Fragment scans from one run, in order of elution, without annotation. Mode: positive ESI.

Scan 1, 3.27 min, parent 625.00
(112.1123,25%) (115.0542,44%) (149.0234,20%) (150.0552,25%) (162.0550,29%) (169.0764,99%) (181.0763,20%) (184.0739,28%) (189.0529,45%) (191.0706,29%) (204.9810,24%) (351.1051,100%) (357.0194,24%) (371.1961,82%) (372.1996,22%) (380.0954,75%) (385.9718,25%) (389.1770,50%) (393.2465,47%) (425.1413,57%) (470.3701,20%) (495.2404,26%)

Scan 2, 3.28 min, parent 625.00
(91.0546,17%) (112.1121,19%) (115.0541,41%) (149.0235,18%) (150.0552,17%) (162.0556,23%) (169.0762,95%) (181.0761,21%) (185.0424,17%) (189.0528,47%) (191.0710,25%) (204.9810,21%) (351.1049,100%) (357.0186,21%) (371.1967,69%) (372.1994,17%) (380.0949,55%) (385.9725,23%) (389.1771,39%) (393.2466,52%) (425.1414,67%) (495.2404,20%)

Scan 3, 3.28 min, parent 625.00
(91.0544,17%) (112.1123,18%) (115.0545,42%) (149.0235,22%) (162.0544,24%) (164.1056,20%) (169.0762,93%) (181.0762,22%) (189.0527,40%) (191.0712,21%) (204.9808,23%) (351.1053,100%) (357.0186,23%) (371.1968,63%) (372.2007,17%) (380.0954,35%) (385.9718,22%) (389.1762,34%) (393.2473,83%) (394.2489,17%) (425.1420,61%) (495.2407,21%)

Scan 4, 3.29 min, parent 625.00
(91.0543,14%) (112.1122,15%) (115.0540,28%) (149.0237,18%) (162.0543,19%) (164.1049,19%) (169.0763,58%) (181.0768,15%) (189.0526,26%) (204.9808,22%) (351.1051,61%) (357.0189,21%) (371.1964,55%) (372.1991,15%) (377.1413,13%) (380.0951,15%) (385.9713,19%) (389.1767,25%) (393.2472,100%) (394.2487,18%) (425.1421,33%) (495.2404,17%)

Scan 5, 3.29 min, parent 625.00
(112.1124,16%) (115.0545,22%) (149.0242,23%) (162.0546,21%) (164.1059,23%) (166.0854,14%) (169.0763,40%) (174.1488,15%) (189.0529,15%) (204.9815,24%) (351.1058,34%) (357.0192,21%) (363.1626,14%) (371.1967,57%) (372.1990,14%) (377.1428,14%) (385.9718,20%) (389.1769,29%) (393.2473,100%) (394.2497,21%) (425.1421,18%) (495.2400,17%)

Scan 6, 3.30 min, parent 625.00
(91.0543,18%) (112.1122,22%) (115.0542,24%) (149.0238,34%) (162.0548,28%) (164.1067,34%) (166.0858,18%) (169.0764,46%) (174.1490,26%) (204.9810,32%) (279.0945,17%) (351.1053,19%) (357.0182,29%) (363.1632,27%) (371.1967,85%) (372.1999,23%) (377.1422,18%) (385.9716,30%) (389.1780,50%) (393.2471,100%) (394.2488,19%) (495.2412,26%)

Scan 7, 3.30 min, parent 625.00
(91.0545,20%) (112.1124,25%) (115.0545,23%) (136.0753,21%) (149.0238,39%) (162.0548,34%) (164.1067,36%) (166.0863,16%) (169.0762,41%) (174.1487,32%) (204.9812,32%) (279.0939,16%) (357.0186,28%) (363.1634,34%) (371.1965,100%) (372.1991,28%) (377.1421,19%) (385.9722,30%) (389.1776,53%) (393.2464,61%) (495.2404,29%) (509.2194,16%)

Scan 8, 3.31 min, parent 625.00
(91.0544,17%) (112.1123,24%) (115.0545,20%) (136.0751,19%) (149.0233,36%) (162.0548,35%) (164.1070,35%) (169.0764,34%) (174.1487,35%) (204.9810,30%) (255.0856,16%) (349.1827,21%) (357.0189,27%) (363.1619,36%) (371.1963,100%) (372.1992,27%) (377.1434,17%) (385.9716,27%) (389.1774,42%) (393.2458,23%) (495.2412,25%) (515.1734,18%)

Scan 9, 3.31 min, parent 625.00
(91.0545,18%) (112.1125,21%) (115.0544,16%) (136.0757,20%) (149.0233,39%) (162.0543,36%) (164.1072,35%) (169.0767,26%) (174.1486,37%) (204.9810,33%) (255.0841,18%) (279.0943,14%) (349.1825,30%) (357.0185,29%) (363.1628,36%) (371.1962,100%) (372.1996,26%) (377.1432,15%) (385.9722,29%) (389.1768,29%) (495.2413,24%) (515.1741,28%)

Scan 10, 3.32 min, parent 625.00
(91.0544,16%) (112.1122,20%) (136.0750,19%) (149.0236,43%) (162.0546,33%) (164.1070,37%) (174.1490,40%) (204.9808,33%) (255.0849,21%) (307.1153,17%) (313.1265,19%) (349.1833,51%) (357.0184,31%) (363.1629,41%) (371.1967,100%) (372.1998,26%) (385.9723,31%) (389.1763,20%) (470.3698,21%) (495.2398,23%) (509.1755,16%) (515.1736,37%)

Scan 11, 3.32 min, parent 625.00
(91.0542,19%) (112.1118,23%) (136.0757,20%) (149.0235,48%) (162.0546,36%) (164.1071,46%) (174.1485,42%) (204.9810,39%) (255.0851,23%) (307.1160,31%) (312.1956,22%) (313.1252,22%) (349.1829,78%) (357.0182,38%) (363.1630,48%) (371.1965,100%) (372.2002,27%) (385.9722,36%) (470.3694,23%) (495.2404,23%) (509.1734,22%) (515.1738,36%)

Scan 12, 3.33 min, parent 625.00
(112.1122,19%) (139.0505,17%) (149.0234,40%) (162.0544,33%) (164.1069,38%) (174.1490,35%) (204.9807,32%) (255.0850,18%) (307.1157,41%) (312.1957,24%) (313.1256,21%) (349.1829,100%) (357.0189,33%) (363.1626,46%) (371.1964,91%) (372.1993,26%) (385.9717,29%) (470.3702,20%) (483.1472,24%) (489.1589,17%) (495.2403,20%) (515.1733,18%)

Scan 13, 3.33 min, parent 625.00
(112.1116,13%) (136.0759,14%) (139.0502,12%) (149.0236,29%) (162.0546,35%) (164.1068,25%) (174.1487,26%) (204.9806,23%) (255.0839,16%) (307.1151,33%) (312.1949,14%) (313.1270,13%) (349.1830,100%) (350.1868,16%) (357.0180,21%) (363.1625,34%) (371.1962,95%) (372.1991,23%) (385.9715,22%) (470.3696,12%) (483.1475,19%) (495.2405,14%)

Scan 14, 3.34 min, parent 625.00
(112.1119,8%) (121.0890,8%) (136.0756,14%) (149.0235,17%) (162.0545,36%) (164.1068,12%) (174.1489,16%) (204.9806,11%) (208.0615,9%) (255.0838,10%) (266.1177,8%) (307.1150,14%) (313.1258,7%) (349.1832,91%) (350.1866,14%) (357.0189,12%) (363.1626,21%) (371.1964,100%) (372.1997,24%) (385.9719,12%) (483.1474,8%) (495.2399,9%)

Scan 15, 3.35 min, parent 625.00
(105.0699,7%) (112.1120,6%) (121.0887,8%) (136.0753,12%) (149.0229,12%) (162.0544,34%) (164.1066,8%) (174.1483,13%) (204.9809,6%) (207.0660,5%) (208.0612,8%) (255.0834,8%) (266.1167,7%) (284.1272,5%) (349.1826,92%) (350.1864,13%) (357.0182,6%) (363.1617,15%) (371.1959,100%) (372.1993,23%) (385.9720,6%) (495.2400,7%)

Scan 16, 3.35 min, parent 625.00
(105.0696,5%) (111.0448,4%) (112.1125,5%) (121.0884,10%) (136.0755,11%) (149.0233,10%) (156.1385,4%) (162.0542,29%) (164.1070,8%) (174.1484,12%) (207.0657,4%) (208.0609,7%) (222.1485,5%) (255.0836,7%) (266.1163,6%) (284.1278,4%) (349.1827,100%) (350.1865,15%) (363.1616,12%) (371.1959,86%) (372.1995,19%) (495.2399,6%)

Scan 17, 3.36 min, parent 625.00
(121.0885,11%) (136.0760,7%) (149.0235,10%) (156.1382,4%) (162.0543,16%) (164.1069,9%) (174.1488,14%) (222.1489,5%) (255.0840,6%) (349.1832,100%) (350.1867,15%) (363.1629,10%) (371.1964,50%) (372.1996,11%) (495.2396,5%)

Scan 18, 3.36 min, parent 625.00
(111.0445,4%) (121.0888,11%) (149.0236,11%) (156.1381,5%) (162.0545,8%) (164.1069,12%) (174.1486,17%) (222.1492,5%) (255.0837,6%) (349.1829,100%) (350.1864,14%) (363.1621,9%) (371.1961,25%) (372.1991,6%) (495.2411,5%)

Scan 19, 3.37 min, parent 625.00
(121.0885,11%) (149.0233,11%) (156.1382,6%) (162.0541,4%) (164.1070,14%) (174.1489,19%) (222.1486,5%) (255.0841,7%) (349.1829,100%) (350.1867,15%) (363.1621,9%) (371.1961,11%) (495.2394,4%)

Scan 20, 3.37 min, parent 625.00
(121.0888,10%) (149.0237,11%) (156.1384,5%) (164.1069,12%) (174.1488,17%) (222.1487,4%) (255.0837,6%) (349.1830,100%) (350.1867,15%) (363.1620,9%) (371.1960,4%) (495.2400,4%)

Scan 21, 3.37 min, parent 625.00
(121.0883,9%) (149.0232,8%) (164.1067,8%) (174.1486,12%) (222.1487,4%) (255.0838,6%) (349.1827,100%) (350.1858,15%) (363.1619,8%) (495.2397,4%)

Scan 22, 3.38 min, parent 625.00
(121.0884,10%) (149.0235,4%) (174.1487,6%) (222.1492,5%) (255.0837,5%) (313.1261,5%) (349.1831,100%) (350.1868,15%) (363.1624,8%) (377.1418,5%) (489.1569,5%)

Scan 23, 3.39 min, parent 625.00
(121.0885,15%) (174.1483,4%) (222.1488,7%) (255.0839,5%) (313.1252,4%) (349.1831,100%) (350.1870,15%) (363.1621,11%) (377.1414,7%)

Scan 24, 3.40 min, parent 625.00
(121.0887,18%) (222.1487,8%) (255.0844,5%) (305.1570,4%) (349.1831,100%) (350.1868,15%) (363.1622,15%) (377.1417,8%)

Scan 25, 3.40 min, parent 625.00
(121.0887,13%) (222.1487,6%) (255.0838,5%) (305.1565,4%) (349.1832,100%) (350.1868,16%) (363.1625,17%) (365.1574,4%) (377.1417,5%)

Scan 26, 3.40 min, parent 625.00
(89.0597,4%) (121.0887,10%) (133.0862,5%) (222.1491,5%) (255.0836,5%) (305.1569,5%) (349.1823,100%) (350.1890,10%) (363.1621,18%) (365.1564,6%)

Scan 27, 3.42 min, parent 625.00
(87.0442,5%) (112.1125,4%) (149.0237,5%) (174.1485,7%) (255.0838,9%) (349.1832,100%) (350.1868,15%)

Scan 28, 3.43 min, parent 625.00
(87.0443,9%) (91.0545,5%) (99.0082,5%) (111.0445,6%) (112.1125,9%) (120.0809,6%) (149.0236,9%) (157.0495,6%) (174.1488,14%) (192.1398,6%) (201.0475,6%) (220.1338,7%) (245.1359,5%) (255.0837,18%) (260.2006,7%) (279.0941,5%) (312.1961,8%) (349.1830,100%) (350.1865,15%) (394.2308,11%) (495.2402,7%) (539.2646,7%)

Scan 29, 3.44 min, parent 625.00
(87.0440,17%) (91.0546,16%) (108.0815,14%) (112.1118,29%) (120.0814,19%) (149.0237,20%) (150.0555,19%) (174.1488,23%) (192.1396,19%) (201.0479,16%) (220.1336,21%) (229.0862,15%) (255.0842,40%) (260.2016,23%) (279.0937,17%) (312.1962,37%) (349.1834,100%) (394.2298,33%) (433.2049,14%) (495.2416,17%) (539.2663,19%) (596.2914,16%)

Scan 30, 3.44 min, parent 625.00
(84.9597,23%) (91.0544,30%) (107.0609,24%) (112.1124,53%) (120.0808,33%) (149.0239,25%) (150.0553,40%) (174.1481,29%) (191.0806,35%) (192.1394,33%) (201.0468,25%) (220.1331,44%) (255.0836,49%) (260.2006,39%) (279.0945,27%) (312.1954,100%) (347.1223,29%) (349.1829,61%) (394.2307,66%) (433.2014,28%) (539.2658,30%) (596.2898,34%)

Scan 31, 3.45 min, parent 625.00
(91.0544,20%) (107.0598,24%) (112.1122,37%) (120.0808,25%) (136.0750,17%) (149.0233,17%) (150.0553,24%) (191.0806,34%) (192.1396,31%) (201.0479,17%) (220.1333,33%) (255.0832,23%) (260.2011,26%) (279.0937,19%) (312.1959,100%) (313.1991,18%) (347.1216,28%) (349.1837,19%) (394.2309,47%) (433.2027,24%) (539.2657,23%) (596.2894,25%)

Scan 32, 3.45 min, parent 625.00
(91.0542,17%) (107.0603,18%) (112.1123,27%) (120.0810,20%) (136.0755,19%) (150.0554,14%) (191.0807,28%) (192.1391,38%) (201.0479,16%) (220.1331,36%) (255.0847,19%) (260.2013,21%) (279.0947,15%) (312.1958,100%) (313.1989,20%) (347.1216,25%) (371.1968,15%) (394.2308,39%) (433.2036,19%) (539.2671,20%) (578.2802,15%) (596.2910,24%)

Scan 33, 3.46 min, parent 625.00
(91.0543,13%) (107.0585,17%) (112.1119,22%) (120.0807,18%) (136.0757,17%) (146.0608,14%) (191.0798,20%) (192.1388,36%) (201.0469,12%) (220.1331,39%) (255.0841,13%) (260.2009,22%) (279.0951,12%) (312.1954,100%) (313.1986,18%) (347.1215,14%) (371.1964,17%) (394.2302,36%) (433.2034,19%) (539.2669,18%) (578.2790,12%) (596.2910,23%)

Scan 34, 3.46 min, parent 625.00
(91.0541,13%) (107.0590,15%) (112.1119,18%) (120.0811,20%) (121.0892,11%) (136.0760,17%) (146.0601,15%) (191.0808,12%) (192.1386,28%) (206.1541,15%) (220.1333,31%) (255.0847,13%) (260.2009,30%) (279.0945,11%) (312.1959,100%) (313.1993,21%) (371.1975,18%) (394.2308,35%) (433.2042,23%) (539.2669,18%) (578.2797,12%) (596.2916,22%)

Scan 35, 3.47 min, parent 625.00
(91.0547,13%) (107.0603,11%) (112.1122,17%) (120.0807,20%) (121.0658,13%) (121.0883,11%) (136.0758,11%) (146.0599,16%) (192.1395,21%) (206.1536,14%) (220.1333,22%) (255.0833,11%) (260.2008,42%) (287.1103,12%) (312.1956,100%) (313.1987,18%) (371.1961,21%) (394.2297,38%) (433.2041,26%) (539.2670,19%) (578.2784,11%) (596.2899,21%)

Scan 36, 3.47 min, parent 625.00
(91.0541,12%) (112.1123,15%) (120.0810,20%) (121.0653,12%) (146.0606,20%) (206.0823,12%) (206.1542,12%) (220.1339,13%) (255.0830,11%) (260.2009,41%) (275.1466,11%) (287.1107,18%) (312.1956,100%) (313.1991,19%) (371.1964,24%) (394.2306,38%) (427.1010,11%) (433.2036,26%) (511.1230,14%) (539.2664,18%) (587.1382,11%) (596.2907,19%)

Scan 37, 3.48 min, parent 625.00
(91.0542,11%) (107.0602,12%) (112.1125,14%) (120.0806,18%) (121.0654,13%) (146.0603,21%) (206.0819,11%) (260.2007,25%) (275.1468,10%) (287.1105,21%) (312.1958,100%) (313.1984,17%) (371.1971,25%) (394.2309,35%) (409.0919,10%) (427.1021,13%) (433.2037,24%) (506.3301,10%) (511.1238,14%) (539.2653,17%) (587.1360,11%) (596.2919,15%)

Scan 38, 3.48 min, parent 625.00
(91.0545,8%) (107.0595,14%) (112.1124,10%) (120.0810,15%) (121.0654,10%) (121.0882,7%) (146.0603,17%) (184.0740,9%) (189.1386,8%) (206.0817,10%) (260.2010,11%) (287.1105,19%) (312.1958,100%) (313.1991,20%) (371.1959,19%) (394.2310,28%) (427.1018,8%) (433.2036,20%) (506.3316,8%) (511.1242,10%) (539.2670,13%) (596.2906,9%)

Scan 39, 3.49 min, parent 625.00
(91.0546,7%) (107.0581,22%) (108.0809,5%) (112.1124,8%) (120.0811,14%) (121.0660,12%) (121.0890,6%) (146.0604,17%) (184.0735,12%) (189.1383,10%) (206.0813,10%) (287.1105,24%) (312.1959,100%) (313.1987,20%) (319.1733,6%) (371.1967,21%) (394.2309,37%) (395.2342,7%) (433.2039,24%) (479.2826,6%) (506.3304,8%) (539.2667,12%)

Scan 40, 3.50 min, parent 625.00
(91.0543,9%) (107.0512,8%) (107.0593,27%) (108.0809,8%) (112.1123,11%) (120.0811,21%) (121.0651,15%) (121.0896,8%) (146.0604,24%) (184.0735,14%) (189.1384,13%) (206.0811,15%) (287.1104,40%) (312.1959,100%) (313.1990,20%) (371.1967,30%) (394.2310,68%) (395.2343,12%) (433.2038,36%) (471.3539,9%) (506.3316,11%) (539.2676,18%)

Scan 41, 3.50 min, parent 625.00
(91.0541,13%) (95.0856,13%) (107.0590,24%) (112.1120,13%) (114.0917,14%) (120.0809,28%) (121.0653,22%) (146.0596,32%) (184.0737,14%) (189.1386,13%) (206.0811,20%) (267.1137,11%) (287.1103,53%) (312.1955,74%) (313.1989,14%) (371.1964,40%) (394.2305,100%) (395.2340,19%) (433.2038,49%) (471.3535,15%) (506.3310,14%) (539.2671,23%)

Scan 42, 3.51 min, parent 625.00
(91.0547,16%) (95.0855,20%) (103.0546,12%) (107.0536,28%) (112.1123,16%) (114.0929,13%) (120.0808,29%) (121.0657,26%) (134.0602,13%) (146.0602,37%) (206.0817,24%) (267.1129,17%) (287.1102,63%) (289.1626,14%) (312.1960,39%) (371.1965,46%) (394.2307,100%) (395.2343,19%) (433.2040,60%) (471.3532,15%) (506.3308,17%) (539.2662,26%)

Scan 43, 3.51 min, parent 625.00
(91.0542,21%) (95.0856,27%) (103.0545,17%) (107.0498,21%) (112.1120,19%) (120.0809,32%) (121.0658,35%) (134.0598,19%) (146.0600,47%) (206.0813,28%) (267.1140,27%) (284.1294,15%) (287.1104,81%) (289.1621,19%) (312.1964,17%) (371.1960,60%) (394.2306,100%) (395.2329,18%) (433.2043,73%) (471.3544,17%) (506.3310,22%) (539.2665,31%)

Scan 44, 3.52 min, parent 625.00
(91.0543,26%) (95.0856,26%) (107.0507,33%) (112.1120,23%) (120.0809,40%) (121.0656,41%) (127.0732,19%) (134.0599,25%) (146.0602,58%) (206.0815,36%) (229.0683,19%) (267.1131,30%) (284.1298,20%) (287.1104,95%) (289.1618,22%) (319.1719,21%) (371.1964,78%) (372.1988,19%) (394.2311,100%) (433.2036,83%) (506.3317,28%) (539.2670,40%)

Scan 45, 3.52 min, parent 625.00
(91.0545,26%) (107.0506,31%) (112.1121,22%) (120.0809,38%) (121.0655,46%) (127.0722,19%) (134.0603,27%) (146.0602,61%) (206.0815,36%) (229.0691,21%) (267.1135,21%) (284.1278,19%) (287.1104,100%) (289.1622,22%) (303.1417,20%) (319.1729,23%) (371.1967,82%) (372.2000,19%) (394.2306,84%) (433.2039,73%) (506.3310,26%) (539.2667,37%)

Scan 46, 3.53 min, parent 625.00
(91.0542,19%) (107.0497,27%) (112.1122,18%) (115.0545,15%) (120.0807,33%) (121.0657,40%) (127.0727,14%) (134.0601,23%) (146.0601,56%) (206.0817,35%) (229.0685,19%) (284.1280,18%) (287.1100,100%) (289.1625,18%) (303.1410,17%) (319.1722,18%) (371.1958,75%) (372.1996,17%) (394.2304,71%) (433.2039,64%) (506.3311,23%) (539.2665,30%)

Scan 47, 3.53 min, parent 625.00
(91.0541,14%) (107.0501,20%) (112.1125,17%) (113.0237,12%) (115.0549,12%) (120.0811,25%) (121.0659,30%) (134.0600,15%) (146.0602,43%) (147.0459,12%) (206.0813,27%) (229.0692,19%) (284.1281,13%) (287.1104,100%) (289.1615,16%) (303.1418,16%) (371.1963,54%) (372.1994,13%) (394.2311,56%) (433.2040,61%) (506.3318,21%) (539.2676,24%)

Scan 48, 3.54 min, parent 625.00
(91.0543,12%) (107.0499,19%) (112.1121,14%) (113.0234,13%) (120.0808,21%) (121.0654,26%) (134.0604,13%) (146.0598,36%) (206.0811,21%) (229.0697,20%) (287.1101,100%) (288.1142,12%) (289.1619,21%) (303.1414,17%) (371.1963,46%) (372.1989,11%) (394.2307,52%) (433.2040,71%) (434.2076,13%) (471.3537,12%) (506.3301,19%) (539.2673,23%)

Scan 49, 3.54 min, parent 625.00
(107.0501,17%) (112.1123,14%) (113.0238,14%) (115.0544,12%) (120.0807,20%) (121.0652,24%) (134.0600,12%) (146.0603,34%) (206.0817,19%) (229.0696,18%) (287.1100,100%) (289.1618,25%) (303.1409,17%) (326.1747,13%) (371.1964,44%) (394.2305,59%) (407.1891,12%) (433.2036,79%) (434.2079,15%) (471.3531,14%) (506.3303,20%) (539.2661,23%)

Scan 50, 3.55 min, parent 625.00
(107.0492,20%) (112.1120,14%) (114.0924,13%) (120.0808,25%) (121.0656,29%) (134.0598,17%) (146.0604,41%) (206.0815,26%) (229.0705,22%) (287.1100,100%) (289.1621,29%) (303.1410,13%) (326.1754,16%) (371.1966,54%) (394.2304,86%) (395.2334,16%) (407.1882,17%) (433.2036,86%) (434.2070,16%) (471.3537,19%) (506.3300,22%) (539.2664,23%)

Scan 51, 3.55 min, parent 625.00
(107.0497,22%) (112.1126,13%) (114.0919,13%) (120.0810,27%) (121.0653,34%) (128.0512,12%) (134.0601,18%) (146.0602,45%) (206.0814,29%) (229.0700,18%) (284.1284,15%) (287.1102,68%) (289.1618,17%) (371.1965,61%) (372.1987,14%) (394.2306,100%) (395.2339,19%) (407.1887,14%) (433.2035,53%) (471.3529,15%) (506.3305,23%) (539.2675,20%)

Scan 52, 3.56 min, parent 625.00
(107.0497,30%) (120.0808,34%) (121.0655,47%) (128.0511,16%) (134.0600,26%) (146.0602,62%) (147.0447,14%) (192.0657,15%) (206.0813,39%) (229.0704,20%) (284.1281,20%) (287.1101,47%) (312.1232,14%) (371.1960,81%) (372.1992,18%) (394.2307,100%) (395.2336,18%) (407.1885,18%) (433.2035,29%) (471.3538,15%) (506.3302,20%) (539.2662,17%)

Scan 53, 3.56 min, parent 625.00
(107.0496,34%) (120.0809,35%) (121.0650,53%) (128.0508,16%) (132.0806,14%) (134.0601,26%) (146.0601,75%) (147.0457,16%) (192.0653,16%) (206.0811,45%) (229.0701,16%) (270.1127,14%) (284.1281,23%) (287.1101,31%) (312.1227,16%) (371.1962,100%) (372.1992,22%) (393.2078,19%) (394.2304,68%) (407.1878,17%) (471.3540,13%) (506.3306,18%)

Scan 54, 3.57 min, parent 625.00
(107.0494,33%) (120.0806,33%) (121.0651,55%) (128.0507,16%) (132.0802,13%) (134.0601,23%) (146.0600,75%) (147.0448,14%) (192.0656,15%) (206.0812,46%) (229.0696,13%) (270.1124,14%) (284.1287,25%) (287.1104,19%) (312.1230,17%) (371.1963,100%) (372.1997,24%) (393.2080,33%) (394.2291,48%) (407.1882,22%) (506.3309,20%) (539.2670,11%)

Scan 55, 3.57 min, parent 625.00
(107.0495,29%) (120.0808,35%) (121.0652,53%) (128.0510,16%) (132.0808,13%) (134.0600,19%) (146.0602,71%) (147.0464,17%) (192.0654,15%) (206.0811,46%) (229.0694,13%) (270.1124,13%) (284.1283,24%) (287.1095,17%) (312.1229,17%) (371.1963,100%) (372.1995,22%) (393.2085,72%) (394.2271,51%) (407.1878,31%) (506.3303,26%) (539.2662,12%)

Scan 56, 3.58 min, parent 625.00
(107.0494,16%) (112.1125,9%) (120.0809,20%) (121.0654,30%) (128.0508,10%) (134.0599,10%) (146.0601,39%) (147.0445,9%) (206.0814,24%) (229.0695,10%) (284.1277,12%) (287.1110,13%) (371.1967,55%) (372.1995,14%) (393.2090,100%) (394.2243,45%) (407.1880,30%) (506.3304,25%) (511.1229,9%) (539.2672,10%) (547.1461,9%) (587.1357,13%)

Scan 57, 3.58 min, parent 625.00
(107.0497,6%) (120.0812,9%) (121.0659,11%) (146.0602,14%) (184.0736,6%) (206.0816,9%) (229.0699,6%) (287.1111,9%) (371.1974,21%) (379.0813,7%) (393.2090,100%) (394.2237,38%) (395.2273,6%) (407.1886,20%) (409.0915,7%) (427.1011,7%) (506.3307,19%) (511.1236,8%) (529.1339,6%) (547.1442,8%) (565.1551,6%) (587.1366,11%)

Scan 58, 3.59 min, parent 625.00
(120.0809,5%) (133.0874,5%) (146.0601,5%) (184.0736,5%) (229.0697,5%) (287.1106,6%) (371.1992,7%) (379.0813,5%) (393.2088,100%) (394.2234,40%) (395.2270,7%) (407.1882,14%) (409.0913,6%) (409.1834,5%) (427.1017,7%) (471.3534,5%) (506.3304,19%) (511.1227,8%) (529.1338,6%) (547.1440,5%) (565.1552,6%) (587.1366,10%)

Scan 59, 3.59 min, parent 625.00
(133.0863,4%) (184.0737,5%) (287.1101,4%) (379.0815,4%) (393.2092,100%) (394.2242,41%) (395.2275,7%) (407.1892,10%) (409.0916,6%) (409.1838,5%) (427.1022,8%) (471.3538,5%) (481.1136,4%) (506.3312,22%) (507.3335,5%) (511.1235,9%) (529.1339,6%) (547.1446,4%) (565.1547,5%) (569.1266,4%) (587.1370,9%)

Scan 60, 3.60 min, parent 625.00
(133.0862,4%) (184.0732,5%) (240.1958,5%) (393.2086,100%) (394.2229,39%) (395.2257,6%) (407.1882,8%) (409.0913,6%) (409.1828,4%) (427.1014,7%) (471.3528,5%) (506.3304,22%) (507.3328,5%) (511.1231,7%) (529.1334,5%) (565.1547,5%) (587.1357,8%)

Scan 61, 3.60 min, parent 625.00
(133.0862,4%) (184.0732,5%) (240.1958,7%) (258.2062,4%) (393.2090,100%) (394.2216,33%) (395.2247,5%) (407.1881,7%) (409.1833,5%) (427.1018,5%) (471.3541,4%) (506.3311,18%) (507.3332,4%) (511.1232,5%) (587.1362,5%)

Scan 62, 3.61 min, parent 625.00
(133.0863,4%) (184.0733,5%) (240.1957,8%) (258.2061,4%) (393.2088,100%) (394.2191,27%) (395.2226,4%) (407.1883,7%) (409.1827,5%) (506.3301,14%)

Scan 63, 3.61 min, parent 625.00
(133.0860,4%) (184.0729,4%) (240.1954,5%) (393.2087,100%) (394.2174,24%) (407.1880,7%) (409.1824,5%) (506.3302,13%)

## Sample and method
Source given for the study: cover crops
Study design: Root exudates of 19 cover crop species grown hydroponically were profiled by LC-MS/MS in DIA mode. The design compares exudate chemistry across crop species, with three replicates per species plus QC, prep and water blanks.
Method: UPLC T3 column, positive mode, Q-TOF DIA
Setting: hydroponic
Material: root exudate
Study: CoverCrop RootExudates LCMS/MS DIA
MassIVE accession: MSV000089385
